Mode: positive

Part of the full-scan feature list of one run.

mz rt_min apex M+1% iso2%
440.350 15.97 2.1e2 - -
618.569 15.97 1.7e2 58 -
568.556 15.98 2.0e2 - -
496.464 15.99 2.1e2 - -
284.290 15.99 1.9e2 - -
582.568 16.00 1.5e2 - -
579.542 16.01 1.8e2 - -
494.448 16.02 1.7e2 - -
551.514 16.02 1.6e2 - -
616.553 16.02 1.6e2 - -
622.600 16.02 1.5e2 - -
600.503 16.02 1.6e2 - -
577.525 16.02 1.4e2 - -
310.301 16.03 7.8e2 29 -
311.309 16.03 2.1e2 22 -
534.478 16.04 2.2e2 - -
628.530 16.04 1.5e2 - -
614.499 16.05 2.3e2 - -
454.356 16.06 1.4e2 - -
468.405 16.08 1.9e2 - -
528.401 16.08 2.0e2 - -
554.541 16.09 2.1e2 48 -
608.581 16.09 1.8e2 - -
620.584 16.09 1.7e2 - -
494.453 16.10 1.8e2 - -
586.495 16.12 1.6e2 - -
582.575 16.12 1.4e2 - -
616.556 16.13 1.5e2 - -
551.508 16.13 1.5e2 - -
577.519 16.13 1.5e2 - -
568.552 16.14 1.8e2 - -
614.489 16.15 2.2e2 - -
546.481 16.15 1.6e2 - -
510.480 16.16 2.0e2 - -
634.593 16.16 1.4e2 - -
494.447 16.17 1.6e2 - -
590.541 16.18 2.5e2 - -
600.495 16.18 1.9e2 - -
588.524 16.19 1.8e2 - -
454.377 16.19 1.8e2 - -
336.315 16.20 2.7e2 27 -
570.449 16.20 2.1e2 - -
579.535 16.20 1.7e2 - -
591.540 16.20 1.5e2 - -
553.527 16.21 1.4e2 - -
572.452 16.22 2.3e2 - -
546.477 16.22 1.6e2 - -
593.554 16.22 1.5e2 - -
614.496 16.23 2.3e2 - -
506.448 16.24 1.5e2 - -
604.556 16.24 2.2e2 53 -
534.480 16.24 1.9e2 - -
594.572 16.24 1.9e2 - -
496.460 16.24 1.7e2 49 -
580.556 16.25 2.5e2 - -
632.582 16.25 1.5e2 - -
614.487 16.26 2.2e2 - -
628.177 16.26 2.0e2 - -
622.596 16.27 1.5e2 - -
524.489 16.29 2.2e2 - -
606.569 16.30 2.0e2 - -
697.411 16.30 1.6e2 42 25
552.523 16.32 2.4e2 - -
568.556 16.32 1.9e2 - -
616.552 16.32 1.5e2 - -
607.268 16.33 5.9e2 - -
606.262 16.33 3.1e2 - -
549.487 16.33 1.4e2 - -
600.492 16.34 1.7e2 - -
440.348 16.35 2.4e2 - -
551.505 16.35 1.4e2 - -
496.467 16.36 1.5e2 - -
556.441 16.38 1.4e2 - -
876.627 16.39 1.6e2 56 -
622.586 16.40 1.6e2 - -
454.373 16.41 2.1e2 - -
832.603 16.43 2.2e2 50 30
600.493 16.43 1.6e2 - -
546.476 16.43 1.4e2 - -
793.538 16.43 1.4e2 - -
837.556 16.44 1.4e2 63 -
788.578 16.45 3.0e2 - -
610.580 16.46 1.4e2 - -
526.413 16.46 1.8e2 - -
582.569 16.46 1.7e2 - -
745.552 16.47 1.7e2 - -
789.582 16.47 1.4e2 - -
454.375 16.48 1.7e2 - -
744.553 16.50 3.8e2 - -
447.312 16.50 2.5e2 - -
554.540 16.50 1.4e2 - -
401.276 16.51 1.7e2 - -
749.510 16.51 1.5e2 - -
700.532 16.51 4.1e2 51 -
576.519 16.52 1.9e2 - -
632.577 16.52 1.6e2 - -
572.447 16.53 2.1e2 - -
618.567 16.53 2.0e2 - -
656.509 16.54 4.3e2 45 -
101.069 16.55 4.3e2 - -
